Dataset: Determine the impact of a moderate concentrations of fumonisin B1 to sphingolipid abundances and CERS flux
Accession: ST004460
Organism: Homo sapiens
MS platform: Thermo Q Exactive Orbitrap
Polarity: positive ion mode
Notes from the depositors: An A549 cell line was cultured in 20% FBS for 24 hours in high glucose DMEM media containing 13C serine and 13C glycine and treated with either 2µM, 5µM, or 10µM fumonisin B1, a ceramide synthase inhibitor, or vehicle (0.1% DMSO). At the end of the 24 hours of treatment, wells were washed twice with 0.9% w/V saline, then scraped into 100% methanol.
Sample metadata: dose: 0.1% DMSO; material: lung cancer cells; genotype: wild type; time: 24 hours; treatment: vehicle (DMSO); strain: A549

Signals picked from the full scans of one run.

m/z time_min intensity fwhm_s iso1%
484.332 8.25 5.1e5 5 20
536.318 8.25 4.3e5 4 25
504.307 8.25 4.0e5 5 27
526.289 8.25 2.3e5 5 25
341.305 8.25 2.0e5 6 26
506.314 8.25 1.6e5 5 -
680.451 8.26 8.0e5 5 39
425.400 8.27 4.5e5 5 31
407.389 8.27 2.8e5 5 30
447.382 8.28 1.3e6 6 26
364.343 8.28 5.3e5 4 18
347.316 8.28 3.3e5 5 20
442.426 8.28 3.1e5 5 -
461.397 8.28 3.1e5 6 26
369.298 8.28 2.8e5 5 17
832.638 8.29 1.7e5 5 45
353.267 8.29 1.2e6 5 21
331.285 8.29 7.6e5 5 20
313.274 8.29 5.8e5 5 19
348.311 8.29 2.7e5 5 18
532.341 8.29 1.6e5 5 37
586.315 8.31 3.1e5 5 26
554.464 8.32 5.1e5 5 29
550.388 8.34 8.0e5 5 29
311.295 8.34 3.4e5 9 21
436.356 8.34 1.8e5 6 -
788.611 8.36 2.0e5 5 43
543.419 8.40 9.6e5 5 28
303.290 8.40 5.0e5 4 17
327.290 8.40 3.2e5 11 18
320.316 8.40 2.8e5 4 20
325.272 8.40 2.4e5 4 18
565.401 8.40 1.9e5 5 38
510.438 8.42 4.6e5 5 30
393.298 8.42 1.7e5 6 24
744.585 8.43 2.2e5 5 50
678.472 8.43 1.6e5 8 47
706.467 8.43 2.1e5 8 41
538.388 8.45 2.2e5 6 29
517.424 8.45 2.2e5 8 -
495.442 8.45 1.6e5 8 31
501.372 8.48 3.8e5 5 30
360.353 8.48 2.3e5 5 27
700.559 8.50 1.9e5 5 38
466.411 8.51 3.0e5 5 21
508.377 8.56 6.6e5 6 26
459.267 8.57 7.1e5 4 25
651.382 8.57 3.8e5 4 40
656.532 8.58 2.3e5 5 35
538.388 8.60 5.9e5 5 27
623.359 8.60 3.9e5 4 28
498.452 8.60 3.2e5 8 33
481.426 8.60 2.5e5 7 -
542.413 8.61 5.9e5 5 -
503.408 8.61 4.4e5 7 34
506.327 8.62 7.8e5 4 25
581.375 8.62 6.6e5 4 31
564.395 8.62 5.0e5 4 -
560.370 8.62 4.7e5 4 32
530.359 8.62 3.1e5 4 24
439.319 8.62 2.2e5 4 -
371.163 8.62 2.0e5 96 -
357.147 8.62 1.8e5 5 -
422.384 8.62 1.7e5 6 -
673.364 8.62 1.6e5 4 46
440.322 8.62 1.5e5 10 -
510.393 8.63 4.7e5 5 32
532.375 8.63 4.5e5 4 32
517.424 8.63 3.6e5 5 31
447.381 8.63 2.2e5 7 33
421.329 8.63 2.0e5 5 -
497.382 8.63 1.8e5 5 -
607.498 8.63 1.6e5 4 51
546.353 8.63 1.6e5 5 -
613.515 8.63 3.8e5 5 45
307.261 8.63 3.3e5 4 -
383.284 8.63 1.9e5 6 33
505.424 8.63 1.9e5 6 44
629.479 8.63 1.8e5 5 52
635.497 8.64 4.2e5 5 49
591.533 8.64 1.6e5 4 34
628.195 8.65 6.7e5 5 53
575.465 8.65 6.4e5 6 35
308.143 8.65 2.3e5 4 -
355.070 8.65 2.2e5 6 -
561.450 8.65 1.7e5 7 45
369.352 8.66 1.2e6 5 31
533.455 8.66 7.2e5 4 28
511.283 8.66 3.3e5 5 -
393.298 8.66 2.2e5 6 -
612.505 8.66 2.0e5 5 -
589.481 8.66 1.9e5 7 38
539.328 8.66 1.8e5 4 -
457.193 8.66 1.7e5 4 -
463.376 8.66 1.7e5 9 31
545.336 8.67 1.2e6 5 21
466.330 8.67 8.6e5 5 27
360.352 8.67 5.4e5 5 27
407.313 8.67 3.6e5 4 20
480.311 8.67 3.4e5 5 31
488.312 8.67 2.8e5 5 26
436.264 8.67 2.3e5 5 30
510.294 8.67 2.0e5 5 -
500.366 8.67 1.9e5 5 -
483.361 8.67 1.6e5 5 36
603.294 8.67 1.6e5 5 -
439.358 8.74 2.8e5 6 36
408.309 8.75 1.2e6 5 22
424.283 8.75 3.0e5 5 26
793.629 8.75 1.9e5 4 43
771.647 8.75 1.7e5 4 54
463.415 8.76 2.2e5 7 30
362.303 8.76 1.5e5 5 24
363.253 8.79 4.2e5 11 22
708.482 8.79 1.5e5 5 -
358.368 8.80 6.6e5 6 21
341.269 8.87 1.7e5 4 -
473.282 8.88 1.7e6 5 33
417.219 8.88 2.8e5 4 22
393.373 8.88 1.9e5 6 25
490.309 8.89 2.2e5 5 30
313.274 8.90 1.9e5 6 19
340.394 8.90 1.6e5 18 29
395.389 8.95 1.5e6 5 27
412.415 8.95 7.1e5 5 25
417.371 8.95 3.3e5 5 22
408.309 8.98 8.6e5 5 22
424.283 8.98 2.3e5 5 24
771.647 8.98 2.0e5 4 48
793.629 8.98 2.0e5 3 44
948.721 8.99 1.5e5 6 68
327.290 9.00 1.6e5 7 23
552.403 9.03 6.2e5 5 26
463.415 9.03 2.1e5 8 33
474.314 9.03 1.9e5 5 28
379.318 9.05 2.3e5 5 23
355.321 9.05 2.1e5 5 24
904.695 9.05 2.0e5 5 53
313.274 9.06 2.4e5 6 20
357.300 9.08 2.7e5 5 22
379.282 9.08 2.1e5 5 22
465.431 9.12 4.2e5 9 34
447.420 9.12 3.0e5 9 35
482.457 9.13 2.8e5 8 33
860.668 9.13 2.7e5 5 53
487.413 9.15 1.8e5 9 -
467.446 9.16 3.5e5 6 31
449.436 9.16 1.7e5 6 -
489.428 9.17 1.2e6 5 31
484.473 9.17 3.6e5 6 31
503.444 9.17 2.9e5 6 30
359.316 9.18 6.9e5 5 21
376.342 9.18 3.4e5 5 22
381.298 9.18 1.3e6 5 21
341.305 9.18 6.0e5 5 21
310.311 9.19 9.8e5 5 23
816.642 9.19 3.7e5 5 51
332.292 9.19 2.3e5 5 23
927.462 9.19 1.9e5 5 104
657.236 9.20 3.4e5 5 26
905.479 9.20 2.0e5 5 105
421.329 9.25 2.9e5 5 27
327.289 9.25 2.0e5 4 20
416.374 9.25 1.6e5 5 -
399.347 9.25 1.8e5 5 32
772.615 9.27 4.1e5 5 36
312.326 9.30 5.1e5 5 23
559.470 9.31 1.7e5 9 -
537.488 9.32 1.6e5 7 28
702.214 9.34 7.0e5 5 57
728.589 9.35 3.6e5 5 41
423.324 9.39 3.3e5 4 27
342.337 9.41 2.4e5 5 24
313.321 9.42 7.8e5 5 20
325.310 9.42 2.1e5 6 25
393.298 9.43 1.7e5 5 23
311.294 9.44 4.3e5 6 21
684.563 9.44 3.4e5 5 38
536.408 9.44 2.1e5 5 29
561.486 9.45 2.6e5 6 35
336.326 9.46 8.8e5 5 23
358.308 9.46 1.7e5 5 24
538.423 9.48 3.1e5 5 -
540.499 9.49 3.3e5 8 31
360.326 9.50 3.0e5 4 -
516.342 9.50 2.5e5 5 -
545.454 9.50 2.4e5 7 -
494.360 9.51 1.0e6 5 27
523.472 9.52 3.2e5 8 -
640.536 9.52 4.7e5 5 58
538.324 9.52 2.3e5 4 -
383.331 9.53 3.9e5 4 -
408.310 9.53 3.6e5 3 -
449.337 9.53 3.4e5 5 -
663.454 9.53 3.4e5 5 -
617.512 9.53 1.9e5 8 -
1376.766 9.53 1.7e5 3 -
1355.789 9.53 1.5e5 3 -
836.595 9.53 1.5e5 7 -
819.517 9.54 1.2e6 3 47
